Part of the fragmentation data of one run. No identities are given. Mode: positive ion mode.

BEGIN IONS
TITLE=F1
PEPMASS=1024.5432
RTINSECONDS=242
245.096 47
295.152 73
296.155 11
314.174 20
342.171 13
355.152 20
356.138 11
373.162 19
392.210 69
393.213 18
455.261 15
486.265 10
511.289 36
512.291 9
539.283 100
540.287 27
583.322 53
584.323 15
652.370 63
653.371 23
780.429 17
827.434 11
END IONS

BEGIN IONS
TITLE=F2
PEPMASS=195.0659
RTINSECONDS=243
69.006 2
70.026 4
83.023 7
98.026 4
109.007 4
110.040 29
111.024 2
111.042 3
123.012 13
124.081 2
138.038 100
139.042 4
150.944 2
154.046 7
195.066 30
END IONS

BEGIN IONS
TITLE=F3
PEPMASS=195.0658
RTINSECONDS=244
70.026 4
81.008 2
83.024 9
93.010 3
95.024 2
98.027 5
109.006 6
110.039 36
111.022 2
123.013 14
124.018 2
132.930 4
138.038 100
139.041 5
150.940 2
154.048 7
195.065 27
END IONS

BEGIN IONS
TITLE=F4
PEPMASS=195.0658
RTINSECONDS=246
69.005 2
70.026 5
83.024 7
98.025 3
109.007 5
110.039 34
123.013 12
124.082 3
138.038 100
139.040 4
150.943 2
154.048 4
195.066 27
END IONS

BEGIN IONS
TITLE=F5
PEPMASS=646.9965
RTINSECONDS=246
110.039 25
120.050 33
195.092 18
212.120 18
226.100 29
229.137 18
266.109 29
278.136 26
323.161 28
331.151 50
363.168 28
395.219 22
405.714 16
419.714 26
428.208 100
429.210 25
558.287 17
607.826 19
616.827 20
617.329 22
628.298 21
644.358 19
END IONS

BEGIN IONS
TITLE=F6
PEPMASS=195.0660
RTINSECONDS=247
70.027 5
83.024 8
98.027 2
109.007 5
110.039 36
111.023 3
123.013 13
132.930 3
138.038 100
139.041 5
150.943 3
154.046 3
195.065 26
END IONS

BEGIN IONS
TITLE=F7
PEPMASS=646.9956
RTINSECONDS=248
70.026 18
120.050 43
183.127 18
195.092 24
212.120 22
226.100 34
235.099 20
266.110 38
278.135 26
296.147 19
315.139 17
323.160 30
331.150 48
363.166 23
395.221 18
419.713 18
428.207 100
429.208 23
558.288 24
616.828 25
617.332 18
628.297 20
END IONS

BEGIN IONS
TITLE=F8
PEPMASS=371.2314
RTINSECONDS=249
70.027 1
84.044 1
110.039 3
120.050 1
129.073 1
159.090 1
185.050 1
199.063 1
210.074 1
236.061 1
306.112 1
324.123 1
329.182 16
330.187 3
355.254 1
371.231 100
END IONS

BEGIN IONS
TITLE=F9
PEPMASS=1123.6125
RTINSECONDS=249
227.084 14
295.152 55
296.156 11
314.175 15
344.171 65
345.174 10
392.210 65
393.213 16
454.224 15
455.259 14
472.235 30
511.289 36
512.292 9
539.284 100
540.286 31
583.323 56
584.326 18
652.370 75
653.374 34
780.432 26
781.433 14
926.505 12
END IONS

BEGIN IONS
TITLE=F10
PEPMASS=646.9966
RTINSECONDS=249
70.026 17
110.039 21
120.050 43
195.090 19
212.119 17
226.100 30
266.110 26
278.135 23
296.146 21
315.139 15
323.159 23
331.152 46
363.169 36
419.711 23
420.212 18
428.207 100
429.211 28
558.287 19
607.829 17
616.831 22
617.327 18
628.292 21
END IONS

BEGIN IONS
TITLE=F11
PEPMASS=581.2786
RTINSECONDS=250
70.026 10
110.039 10
129.073 8
229.135 8
395.687 12
410.182 9
418.689 7
433.184 6
467.218 15
467.718 9
505.330 8
506.333 21
508.737 18
509.238 12
523.232 10
531.741 45
532.243 34
532.745 13
577.355 12
578.358 100
579.359 31
581.279 43
END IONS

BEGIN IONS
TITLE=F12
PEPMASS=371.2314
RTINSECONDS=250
70.026 3
84.044 2
86.061 1
110.040 5
119.056 1
120.049 2
129.073 2
130.037 1
131.021 1
157.081 1
167.037 1
185.048 2
211.031 1
213.048 1
231.105 1
236.067 1
324.124 2
329.182 17
330.187 4
331.188 1
355.255 1
371.231 100
END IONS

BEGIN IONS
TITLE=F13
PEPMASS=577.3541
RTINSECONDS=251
70.026 2
86.060 1
110.040 6
116.039 2
120.051 2
129.073 2
136.047 1
178.110 3
183.126 10
211.124 8
217.099 1
223.136 11
229.136 2
235.103 1
251.133 9
252.137 2
326.197 4
461.282 1
505.331 51
506.334 15
507.334 2
577.354 100
END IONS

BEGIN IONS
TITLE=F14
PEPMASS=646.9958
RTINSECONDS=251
70.026 16
110.040 19
120.050 45
212.119 18
226.101 31
235.100 18
266.109 26
278.135 18
296.149 19
323.158 30
331.149 41
363.167 34
395.220 18
419.712 27
428.208 100
429.211 22
558.290 20
567.295 16
607.824 16
616.831 22
617.331 19
628.297 17
END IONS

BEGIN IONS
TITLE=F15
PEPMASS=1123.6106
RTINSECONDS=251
227.085 20
295.152 79
314.173 34
342.174 27
344.172 96
392.212 88
393.215 23
454.226 21
455.259 27
472.234 39
511.289 54
512.296 20
539.285 100
540.289 43
583.322 99
584.327 28
652.372 92
653.381 45
780.433 31
781.453 41
926.504 69
927.507 35
END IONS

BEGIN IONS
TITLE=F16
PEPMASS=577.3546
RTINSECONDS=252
70.026 1
86.061 1
110.039 6
116.040 3
120.051 2
178.110 2
183.126 7
211.124 7
212.127 1
223.136 10
229.138 2
251.134 7
326.195 3
505.331 54
506.335 16
507.337 4
577.354 100
END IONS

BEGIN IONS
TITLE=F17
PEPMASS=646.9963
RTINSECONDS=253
70.026 23
110.039 19
120.049 42
195.092 18
226.099 33
266.109 31
278.136 20
296.147 18
323.159 27
331.150 48
363.167 30
395.222 20
405.716 20
419.713 25
428.208 100
429.209 25
558.290 20
607.825 21
616.828 25
617.330 19
643.365 21
644.366 22
END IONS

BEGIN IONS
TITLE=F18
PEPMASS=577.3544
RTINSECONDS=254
70.027 3
86.061 2
110.039 13
116.040 4
120.050 3
129.073 2
136.047 2
138.038 2
178.109 5
183.126 15
211.125 14
217.099 2
223.136 23
229.136 3
251.134 15
252.136 2
326.195 6
505.332 57
506.336 18
507.338 4
575.339 4
577.354 100
END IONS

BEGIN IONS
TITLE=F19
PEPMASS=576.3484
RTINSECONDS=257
70.026 14
86.061 9
110.040 51
116.039 17
120.050 12
129.073 17
138.038 13
178.111 30
183.126 73
211.124 65
223.136 98
224.140 13
229.136 20
235.101 10
251.134 72
252.135 11
326.196 26
461.282 14
503.315 100
504.321 23
505.330 19
576.344 46
END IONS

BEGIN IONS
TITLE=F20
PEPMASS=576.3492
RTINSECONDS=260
70.026 25
110.039 45
116.040 27
120.051 14
129.073 9
136.047 11
178.111 25
183.126 65
184.131 9
211.124 75
212.125 11
223.136 100
224.140 18
229.137 22
251.133 79
252.137 16
326.196 31
327.196 10
363.169 11
461.280 12
503.318 13
576.346 14
END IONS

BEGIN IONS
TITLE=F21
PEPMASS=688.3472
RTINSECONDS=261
110.040 18
120.051 40
183.126 45
195.091 27
211.124 29
226.101 42
229.136 20
268.056 23
269.091 31
278.136 33
296.146 22
323.159 26
331.149 54
335.139 66
363.135 39
363.169 22
380.162 25
395.223 21
397.158 30
428.207 100
429.210 25
673.340 18
END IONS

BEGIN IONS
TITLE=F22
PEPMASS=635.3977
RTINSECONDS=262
70.026 2
110.039 2
116.041 1
120.050 2
129.073 1
136.048 2
183.127 1
226.101 1
229.135 1
235.100 1
563.375 32
564.378 9
565.382 1
635.398 100
END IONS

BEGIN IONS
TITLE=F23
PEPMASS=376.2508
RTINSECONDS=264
84.044 1
110.040 3
125.041 4
126.025 4
129.074 2
191.097 2
208.125 6
209.108 25
210.110 3
218.109 11
219.094 4
274.176 2
275.161 14
276.163 3
292.189 35
293.174 19
294.177 4
302.173 39
303.177 7
343.214 2
358.240 3
376.251 100
END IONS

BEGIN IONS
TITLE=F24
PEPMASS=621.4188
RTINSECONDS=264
244.112 1
269.922 1
287.934 1
289.929 1
329.948 1
331.942 3
333.938 1
341.171 1
351.950 2
353.945 1
393.963 5
413.971 3
415.965 3
455.981 4
457.979 1
475.990 5
477.985 8
478.983 1
540.004 21
541.007 3
558.015 7
621.419 100
END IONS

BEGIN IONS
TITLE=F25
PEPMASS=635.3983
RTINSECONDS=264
70.026 1
110.039 1
116.039 1
120.051 1
129.073 1
183.126 1
563.376 30
564.379 11
565.381 2
633.330 1
635.397 100
END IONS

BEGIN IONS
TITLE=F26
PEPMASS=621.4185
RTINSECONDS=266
244.112 2
287.934 1
289.931 2
290.914 1
291.925 1
331.942 3
351.950 2
353.945 1
373.957 1
393.962 6
395.959 1
413.970 4
415.964 4
455.982 5
457.978 1
475.990 5
477.985 9
540.003 26
541.006 3
558.015 8
619.366 2
621.418 100
END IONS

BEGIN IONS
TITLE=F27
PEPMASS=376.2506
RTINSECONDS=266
70.027 4
84.045 3
110.040 7
120.051 2
125.041 6
126.026 3
129.073 4
191.096 3
208.124 8
209.108 29
210.111 4
218.110 14
219.094 4
275.160 17
276.163 3
292.188 38
293.175 21
294.178 4
302.173 40
303.176 8
358.240 3
376.251 100
END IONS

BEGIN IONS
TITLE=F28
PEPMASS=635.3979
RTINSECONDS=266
70.026 1
110.040 1
116.040 1
120.050 1
121.053 1
129.073 1
136.048 1
183.126 1
226.137 1
229.138 1
233.109 1
244.112 1
245.106 1
341.168 1
398.234 1
561.360 1
563.373 32
564.380 9
565.378 2
633.328 1
633.385 3
635.398 100
END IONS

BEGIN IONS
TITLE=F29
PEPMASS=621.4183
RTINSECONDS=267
244.112 3
269.921 2
287.933 2
289.930 4
329.947 2
331.942 7
341.172 2
351.950 5
373.955 2
393.962 12
413.969 7
415.965 7
455.982 10
457.978 3
475.990 12
477.985 18
478.983 3
540.004 48
541.005 5
558.015 17
619.366 9
621.418 100
END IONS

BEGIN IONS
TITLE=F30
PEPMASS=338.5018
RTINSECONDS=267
70.026 19
84.044 17
110.039 100
111.042 6
120.050 18
129.073 33
130.057 17
139.097 6
147.086 32
184.085 6
217.114 13
226.110 8
226.136 10
231.105 6
240.111 6
244.148 51
245.113 6
245.151 6
248.132 6
249.116 7
266.145 9
313.174 9
END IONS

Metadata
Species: Paenibacillus
Mass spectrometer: impact HD
Preparation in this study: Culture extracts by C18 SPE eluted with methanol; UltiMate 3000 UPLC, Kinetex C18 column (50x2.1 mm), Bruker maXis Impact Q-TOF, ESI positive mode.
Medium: BHI
Time: 48 h
Material: bacterial culture extract
Study: Paenibacillus spp with coffee extracts Pilot 1
MassIVE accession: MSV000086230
